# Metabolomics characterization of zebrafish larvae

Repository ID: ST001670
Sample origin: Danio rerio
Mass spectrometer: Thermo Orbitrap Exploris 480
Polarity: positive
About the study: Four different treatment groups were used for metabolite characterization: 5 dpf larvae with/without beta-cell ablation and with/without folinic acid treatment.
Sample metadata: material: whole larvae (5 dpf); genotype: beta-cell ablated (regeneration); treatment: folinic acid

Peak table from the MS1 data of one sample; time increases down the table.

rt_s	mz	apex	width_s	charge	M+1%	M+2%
114	311.237	8.0e4	6	-	-	-
114	313.147	7.8e4	5	-	-	-
115	860.571	1.6e5	6	1	55	27
115	592.373	8.9e4	5	-	-	-
115	540.283	8.8e4	6	1	29	-
115	556.442	7.8e4	5	-	-	-
116	427.263	4.2e5	5	1	26	-
116	364.252	3.5e5	6	1	22	-
116	526.320	1.9e5	6	1	32	-
116	380.189	1.6e5	6	1	25	-
116	420.314	1.6e5	5	1	19	-
116	431.294	1.1e5	4	-	-	-
116	378.267	9.9e4	6	-	-	-
116	438.266	9.7e4	6	1	31	-
116	493.262	8.1e4	6	1	39	-
116	396.184	7.9e4	9	-	-	-
116	360.221	5.3e5	7	1	19	-
116	362.236	4.3e5	14	-	-	-
116	358.205	3.6e5	10	1	23	-
116	350.236	3.3e5	6	1	16	-
116	384.220	3.0e5	5	1	22	-
116	388.252	2.7e5	6	1	21	-
116	382.205	2.3e5	7	1	22	-
116	386.236	1.1e5	6	-	-	-
116	432.218	1.0e5	6	1	22	-
117	346.205	6.8e5	6	1	19	6
117	348.221	4.2e5	6	1	18	-
117	412.252	2.3e5	9	1	25	-
117	524.305	1.7e5	7	1	38	-
117	394.168	1.5e5	8	1	27	-
117	420.278	1.2e5	6	1	24	-
117	373.215	1.2e5	6	-	-	-
117	434.293	1.0e5	6	-	-	-
117	378.172	9.9e4	7	1	30	-
117	513.288	9.1e4	7	1	30	-
117	418.299	9.0e4	7	-	-	-
117	325.201	8.6e4	5	-	-	-
118	336.221	5.6e5	6	1	19	-
118	224.092	3.8e5	6	1	13	-
118	270.106	1.4e5	7	-	-	-
118	368.153	9.5e4	6	-	-	-
118	261.069	8.8e4	5	-	-	-
118	322.205	6.4e5	5	1	16	-
118	434.236	2.6e5	6	1	30	-
118	406.262	2.1e5	8	1	21	-
118	436.309	8.8e4	6	-	-	-
119	318.173	3.4e5	6	1	14	-
119	492.311	2.8e5	5	1	34	-
119	460.237	2.1e5	5	1	27	-
119	867.517	1.8e5	7	1	66	22
119	271.119	1.5e5	6	1	26	-
119	348.111	1.3e5	5	-	-	-
119	849.506	1.3e5	8	1	56	-
119	342.137	1.2e5	5	-	-	-
119	452.247	1.0e5	8	1	31	-
119	454.262	8.5e4	7	1	28	-
120	308.189	7.4e5	5	1	16	6
120	351.076	5.3e5	6	1	17	-
120	788.575	2.4e5	12	1	49	16
120	392.247	2.0e5	8	1	26	-
120	328.157	1.7e5	6	1	17	-
120	390.268	1.6e5	10	-	-	-
120	814.587	1.6e5	8	1	57	-
120	344.153	1.2e5	5	-	-	-
120	428.247	9.6e4	11	-	-	-
120	306.173	6.3e5	5	1	15	4
120	456.242	5.2e5	6	1	25	-
120	408.220	3.1e5	6	1	31	-
120	426.231	2.8e5	9	1	27	-
120	304.158	2.6e5	5	1	17	-
120	454.226	2.5e5	10	1	42	-
120	380.116	1.1e5	5	-	-	-
120	473.268	1.0e5	6	-	-	-
120	363.159	8.6e4	7	-	-	-
121	294.173	4.4e5	6	1	13	-
121	378.231	3.4e5	10	-	-	-
121	165.091	3.3e5	8	-	-	-
121	292.158	3.0e5	6	1	17	-
121	454.389	2.8e5	6	1	27	-
121	401.342	2.7e5	7	1	24	-
121	400.215	1.6e5	7	-	-	-
121	358.186	1.3e5	8	-	-	-
121	408.278	1.3e5	6	-	-	-
121	532.331	1.2e5	6	1	33	-
121	481.298	1.1e5	5	-	-	-
121	402.195	9.8e4	6	-	-	-
121	404.247	9.7e4	15	-	-	-
121	390.231	9.4e4	10	-	-	-
121	446.327	8.3e4	5	-	-	-
122	364.215	2.5e5	10	1	20	-
122	376.252	2.2e5	8	1	21	-
122	302.142	2.0e5	8	-	-	-
122	381.170	1.7e5	6	1	24	-
122	474.216	8.5e4	5	-	-	-
122	376.216	3.5e5	8	1	21	-
122	428.210	2.1e5	5	1	22	-
122	316.121	1.7e5	5	-	-	-
122	394.262	1.3e5	7	-	-	-
122	424.215	1.1e5	15	1	27	-
122	290.142	7.9e4	8	-	-	-
123	278.142	4.1e5	7	1	14	-
123	318.137	1.8e5	8	-	-	-
123	462.174	1.7e5	6	1	30	-
123	470.257	1.6e5	10	-	-	-
123	233.190	1.3e5	6	-	-	-
123	330.246	1.2e5	7	-	-	-
123	232.027	1.1e5	6	-	-	-
123	398.198	8.7e4	10	-	-	-
123	363.240	8.5e4	8	-	-	-
124	380.247	2.7e5	8	1	17	-
124	314.106	1.1e5	6	-	-	-
125	466.176	3.3e5	5	1	22	-
125	449.149	2.3e5	5	1	24	-
125	266.026	1.5e5	6	-	-	-
125	503.050	1.2e5	5	-	-	-
125	635.205	1.1e5	4	1	30	-
125	259.169	8.0e4	6	-	-	-
125	249.000	6.4e5	5	-	-	-
125	276.126	5.0e5	5	1	16	-
125	280.158	3.4e5	7	1	14	9
125	348.184	2.9e5	12	1	18	-
125	274.011	2.7e5	7	-	-	-
125	304.121	2.0e5	5	-	-	-
125	169.043	1.8e5	5	-	-	-
125	274.111	8.4e4	5	-	-	-
126	402.158	5.0e5	5	1	21	-
126	388.143	4.5e5	5	1	21	-
126	383.331	3.7e5	5	1	24	-
126	354.173	2.9e5	9	1	23	-
126	444.242	2.8e5	8	1	30	-
126	376.143	2.5e5	5	1	16	-
126	374.127	2.4e5	5	1	16	-
126	362.200	2.3e5	9	1	18	-
126	372.184	1.5e5	11	-	-	-
126	493.259	1.2e5	7	-	-	-
126	393.170	9.4e4	5	-	-	-
126	290.069	8.1e4	7	-	-	-
127	451.165	5.2e5	6	1	18	-
127	346.168	3.9e5	8	1	20	-
127	548.326	3.4e5	15	1	30	-
127	476.231	3.2e5	8	1	23	-
127	374.200	2.8e5	9	1	22	-
127	85.076	2.7e5	3	-	-	-
127	366.231	2.6e5	7	1	16	-
127	264.126	2.6e5	8	1	13	-
127	253.086	2.1e5	5	-	-	-
127	466.120	1.4e5	5	-	-	-
127	266.142	1.3e5	7	-	-	-
127	415.321	1.3e5	8	1	25	-
127	430.262	1.1e5	6	-	-	-
127	442.226	1.1e5	14	-	-	-
127	458.221	1.0e5	7	-	-	-
127	225.091	9.7e4	6	-	-	-
127	446.180	9.5e4	8	-	-	-
127	537.284	8.9e4	8	1	31	-
127	362.127	8.4e4	5	-	-	-
127	219.174	8.3e4	5	-	-	-
127	816.598	8.0e4	9	1	56	-
127	334.169	2.0e5	6	-	-	-
127	468.191	1.2e5	5	-	-	-
129	322.168	4.8e5	6	1	14	-
129	352.216	3.3e5	8	1	16	-
129	330.137	2.0e5	8	-	-	-
129	252.126	1.8e5	5	-	-	-
130	350.200	6.2e5	9	1	17	-
130	284.122	5.0e5	8	-	-	-
130	250.111	3.3e5	6	1	12	-
130	392.186	2.7e5	8	1	24	-
130	312.217	2.5e5	6	1	16	-
130	253.122	1.4e5	4	-	-	-
130	440.210	9.8e4	8	-	-	-
131	320.153	5.7e5	4	1	13	-
131	430.380	5.4e5	6	1	39	-
131	320.189	5.2e5	8	-	-	-
131	429.373	4.1e5	6	-	-	-
131	624.447	3.8e5	7	1	38	-
131	260.168	3.4e5	7	1	17	-
131	341.154	3.2e5	6	1	25	-
131	610.432	1.7e5	4	1	36	-
131	323.143	1.1e5	6	-	-	-
131	370.145	1.1e5	6	-	-	-
131	606.413	1.0e5	4	1	64	-
131	381.146	8.7e4	5	-	-	-
131	306.173	5.9e5	5	1	13	-
131	338.200	2.5e5	8	1	17	35
131	272.222	2.0e5	7	-	-	-
131	426.195	1.8e5	6	1	32	-
131	360.275	9.2e4	6	-	-	-
131	346.132	8.8e4	7	-	-	-
131	350.163	8.4e4	6	-	-	-
131	303.136	8.4e4	5	-	-	-
132	499.353	1.9e5	6	1	39	-
133	299.162	2.1e5	5	-	-	-
133	349.274	1.7e5	4	1	32	-
133	335.221	1.5e5	14	-	-	-
133	358.295	1.4e5	6	-	-	-
133	236.165	9.2e4	6	-	-	-
133	336.184	5.4e5	5	1	16	-
133	313.238	5.0e5	9	1	21	-
133	328.212	3.7e5	10	1	24	-
133	318.173	2.7e5	6	-	-	-
133	596.417	1.3e5	5	1	39	-
133	372.147	1.3e5	4	-	-	-
133	344.280	9.2e4	7	-	-	-
133	372.275	8.6e4	9	-	-	-
133	597.488	8.5e4	8	-	-	-
133	414.285	8.2e4	8	-	-	-
134	326.196	6.1e5	5	1	26	-
134	564.320	4.4e5	5	1	30	-
134	407.302	4.3e5	7	1	23	-
134	557.287	4.2e5	6	1	24	-
134	281.211	2.7e5	9	1	22	-
134	398.241	2.4e5	5	-	-	-
134	786.528	1.9e5	8	1	42	-
134	314.132	1.3e5	8	-	-	-
134	296.152	1.3e5	5	-	-	-
134	538.244	1.2e5	5	-	-	-
134	473.338	1.1e5	5	-	-	-
134	299.222	1.0e5	10	-	-	-
134	308.153	1.0e5	9	-	-	-
134	456.262	8.7e4	5	-	-	-
134	434.312	8.6e4	4	-	-	-
134	623.504	8.6e4	10	-	-	-
134	449.349	8.6e4	5	-	-	-
134	413.305	8.4e4	4	-	-	-
134	864.644	8.2e4	47	-	-	-
134	444.297	7.7e4	4	-	-	-
135	387.139	6.9e5	7	-	-	-
135	329.153	3.7e5	6	-	-	-
135	406.205	2.9e5	7	-	-	-
135	539.277	2.8e5	6	1	45	-
135	507.196	2.4e5	8	-	-	-
135	358.223	2.1e5	11	-	-	-
135	574.314	2.1e5	7	1	32	-
135	812.544	1.7e5	10	1	69	-
135	621.399	1.7e5	7	-	-	-
135	640.442	1.6e5	7	-	-	-
135	209.096	1.4e5	5	-	-	-
135	342.227	4.2e5	8	-	-	-
135	250.119	1.3e5	5	-	-	-
135	137.587	1.2e5	5	-	-	-
135	249.221	8.1e4	10	-	-	-
136	564.356	3.0e5	7	1	30	-
137	555.296	6.2e5	7	1	27	-
137	475.339	5.0e5	7	1	29	-
137	293.175	3.7e5	10	-	-	-
137	390.195	3.3e5	7	-	-	-
137	751.510	2.7e5	5	1	46	-
137	381.315	2.4e5	5	-	-	-
137	237.112	2.3e5	7	-	-	-
137	265.180	2.1e5	10	-	-	-
137	232.170	1.8e5	5	-	-	-
137	300.217	1.7e5	9	-	-	-
137	323.185	1.6e5	12	-	-	-
137	255.196	1.4e5	10	-	-	-
137	328.248	1.4e5	10	-	-	-
137	452.322	1.4e5	7	-	-	-
137	316.248	1.3e5	9	-	-	-
137	403.134	1.3e5	6	-	-	-
137	327.217	1.2e5	18	-	-	-
137	305.248	1.1e5	5	-	-	-
137	298.201	1.1e5	8	-	-	-
137	532.331	1.1e5	5	-	-	-
137	578.372	1.1e5	4	-	-	-
137	436.146	9.7e4	5	-	-	-
137	253.195	9.4e4	5	-	-	-
137	339.217	8.9e4	9	-	-	-
137	369.183	8.5e4	4	-	-	-
137	398.220	8.0e4	4	-	-	-
138	295.190	5.7e5	14	1	25	-
138	294.206	4.9e5	6	1	16	-
138	372.128	4.9e5	8	-	-	-
138	453.357	4.4e5	6	1	21	-
138	344.243	4.2e5	13	-	-	-
138	389.112	3.9e5	6	1	27	-
138	221.117	3.8e5	5	-	-	-
138	313.201	3.5e5	9	-	-	-
138	317.211	2.8e5	7	-	-	-
138	222.103	2.7e5	5	-	-	-
138	283.191	2.7e5	12	-	-	-
138	345.185	2.6e5	7	-	-	-
138	279.196	2.4e5	11	-	-	-
138	193.101	2.2e5	5	-	-	-
138	311.222	2.2e5	18	-	-	-
138	209.117	2.1e5	14	-	-	-
138	251.164	2.1e5	14	-	-	-
138	294.137	2.1e5	4	-	-	-
138	427.353	1.9e5	5	-	-	-
138	241.180	1.6e5	10	-	-	-
138	622.406	1.6e5	7	-	-	-
138	159.117	1.6e5	12	-	-	-
138	313.159	1.5e5	7	-	-	-
138	301.216	1.4e5	5	-	-	-
138	286.238	1.4e5	14	-	-	-
138	484.399	1.4e5	5	-	-	-
138	324.184	1.3e5	14	-	-	-
138	452.374	1.3e5	7	-	-	-
138	310.200	1.3e5	7	-	-	-
138	473.266	1.2e5	6	-	-	-
138	223.112	1.2e5	7	-	-	-
138	221.190	1.2e5	8	-	-	-
138	392.255	1.2e5	5	-	-	-
138	323.222	1.1e5	8	-	-	-
138	251.128	1.1e5	12	-	-	-
138	291.232	1.0e5	5	-	-	-
138	201.033	1.0e5	3	-	-	-
138	346.259	9.8e4	5	-	-	-
138	229.079	9.5e4	4	-	-	-
138	337.199	9.1e4	9	-	-	-
138	376.191	8.6e4	3	-	-	-
138	263.201	8.6e4	7	-	-	-
138	343.231	8.6e4	6	-	-	-
138	406.138	8.4e4	4	-	-	-
138	178.086	8.4e4	4	-	-	-
138	479.282	8.2e4	5	-	-	-
138	315.080	8.0e4	5	-	-	-
138	571.270	7.9e4	6	-	-	-
138	415.212	6.1e5	6	1	30	-
138	277.180	4.5e5	6	-	-	-
138	269.086	3.1e5	6	-	-	-
138	288.217	3.0e5	9	-	-	-
138	258.170	2.4e5	11	-	-	-
138	274.084	2.2e5	4	-	-	-
138	257.058	1.9e5	5	-	-	-
138	297.170	1.6e5	13	-	-	-
138	286.201	1.6e5	8	-	-	-
138	314.196	1.3e5	10	-	-	-
138	236.128	1.2e5	5	-	-	-
138	128.904	1.1e5	31	-	-	-
138	309.170	9.8e4	17	-	-	-
138	319.227	9.5e4	7	-	-	-
138	314.232	8.8e4	7	-	-	-
138	337.237	8.6e4	7	-	-	-
138	346.214	8.6e4	3	-	-	-
138	431.068	8.5e4	5	-	-	-
138	502.338	8.3e4	4	-	-	-
139	432.236	3.9e5	5	1	34	-
139	271.190	3.4e5	10	-	-	-
139	269.175	3.3e5	10	-	-	-
139	239.081	2.9e5	5	-	-	-
139	249.185	2.6e5	7	-	-	-
139	174.128	2.3e5	89	-	-	-
139	251.201	2.3e5	16	-	-	-
139	97.835	2.3e5	4	-	-	-
139	299.185	2.0e5	8	-	-	-
139	293.211	2.0e5	14	-	-	-
139	270.170	1.7e5	6	-	-	-
139	366.249	1.6e5	6	-	-	-
139	317.026	1.5e5	5	-	-	-
139	330.181	1.4e5	4	-	-	-
139	321.242	1.2e5	12	-	-	-
139	239.201	1.1e5	10	-	-	-
139	357.049	1.1e5	5	-	-	-
139	358.259	1.0e5	9	-	-	-
139	344.207	9.1e4	11	-	-	-
139	370.259	8.4e4	13	-	-	-
139	213.149	8.4e4	5	-	-	-
139	351.216	8.2e4	13	-	-	-
140	250.180	4.9e5	6	-	-	-
140	297.243	3.9e5	7	1	24	-
140	281.175	3.6e5	12	-	-	-
140	302.150	3.4e5	5	-	-	-
140	510.249	2.9e5	7	1	26	-
140	334.053	2.6e5	5	-	-	-
140	291.195	2.4e5	10	-	-	-
140	307.190	2.2e5	12	-	-	-
140	759.629	1.9e5	10	-	-	-
140	232.137	1.7e5	7	-	-	-
140	297.206	1.6e5	11	-	-	-
140	284.186	1.6e5	10	-	-	-
140	237.185	1.6e5	14	-	-	-
140	331.131	1.5e5	5	-	-	-
140	256.154	1.4e5	8	-	-	-
140	258.206	1.4e5	8	-	-	-
140	265.216	1.3e5	9	-	-	-
140	179.107	1.3e5	22	-	-	-
140	373.131	1.2e5	7	-	-	-
140	822.594	1.1e5	5	-	-	-
140	341.196	9.6e4	12	-	-	-
140	808.579	9.4e4	10	-	-	-
140	382.243	8.9e4	3	-	-	-
140	308.207	8.8e4	4	-	-	-
140	311.178	6.4e5	5	1	34	-
140	171.138	6.3e5	6	-	-	-
140	310.238	5.6e5	7	-	-	-
140	271.101	5.1e5	5	-	-	-
140	256.227	3.8e5	7	1	20	-
140	267.159	3.6e5	11	-	-	-
140	272.186	3.3e5	7	-	-	-
140	339.253	2.8e5	11	-	-	-
140	187.126	2.6e5	8	-	-	-
140	432.254	2.4e5	5	-	-	-
140	165.078	1.9e5	5	-	-	-
140	235.169	1.9e5	11	-	-	-
140	282.243	1.8e5	6	-	-	-
140	300.180	1.7e5	10	-	-	-
140	308.222	1.5e5	7	-	-	-
140	852.517	1.4e5	7	-	-	-
140	284.258	1.3e5	7	-	-	-
140	332.279	1.2e5	7	-	-	-
